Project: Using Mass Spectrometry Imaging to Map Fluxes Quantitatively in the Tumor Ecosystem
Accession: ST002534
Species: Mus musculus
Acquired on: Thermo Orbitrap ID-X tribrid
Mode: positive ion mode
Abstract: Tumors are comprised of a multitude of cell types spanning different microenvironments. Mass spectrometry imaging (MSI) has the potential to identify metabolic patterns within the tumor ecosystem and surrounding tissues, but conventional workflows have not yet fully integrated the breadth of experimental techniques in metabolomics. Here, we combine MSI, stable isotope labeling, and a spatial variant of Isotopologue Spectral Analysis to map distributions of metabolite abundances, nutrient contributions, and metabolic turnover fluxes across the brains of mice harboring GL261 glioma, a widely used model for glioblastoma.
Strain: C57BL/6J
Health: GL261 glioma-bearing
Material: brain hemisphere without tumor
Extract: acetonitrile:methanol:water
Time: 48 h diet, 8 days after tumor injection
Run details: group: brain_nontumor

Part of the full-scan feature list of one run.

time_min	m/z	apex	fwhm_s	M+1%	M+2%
12.43	97.005	1.8e3	18	-	-
12.43	146.081	1.8e3	16	-	-
12.43	160.097	1.7e3	14	-	-
12.46	74.096	7.7e4	33	-	-
12.46	79.042	3.6e4	35	-	-
12.46	104.071	2.3e4	80	-	-
12.46	214.091	2.3e4	67	-	-
12.46	90.091	1.6e4	149	-	-
12.46	112.051	9.9e3	14	-	-
12.46	103.075	6.4e3	14	-	-
12.46	89.060	6.3e3	12	-	-
12.46	86.096	4.9e3	25	-	-
12.46	113.071	4.9e3	16	-	-
12.46	154.086	4.8e3	49	-	-
12.46	170.117	3.7e3	14	-	-
12.46	284.197	2.7e3	82	-	-
12.46	168.069	2.4e3	39	-	-
12.46	118.123	2.2e3	8	-	-
12.46	174.077	2.0e3	31	-	-
12.46	434.846	1.8e3	18	-	-
12.50	80.049	9.7e3	27	-	-
12.50	103.956	9.5e3	16	-	-
12.50	132.102	7.0e3	29	-	-
12.50	123.040	6.8e3	47	-	-
12.50	100.076	6.1e3	12	-	-
12.50	86.060	6.0e3	27	-	-
12.50	144.065	5.1e3	22	-	-
12.50	115.087	5.1e3	18	-	-
12.50	111.055	4.6e3	8	-	-
12.50	123.080	4.4e3	14	-	-
12.50	126.055	4.1e3	33	-	-
12.50	151.097	4.0e3	23	-	-
12.50	152.057	3.3e3	59	-	-
12.50	198.124	3.3e3	23	-	-
12.50	115.123	3.1e3	37	-	-
12.50	374.894	3.0e3	72	-	-
12.50	120.081	2.6e3	100	-	-
12.50	124.059	2.5e3	72	-	-
12.50	375.906	1.9e3	20	-	-
12.50	107.070	1.8e3	25	-	-
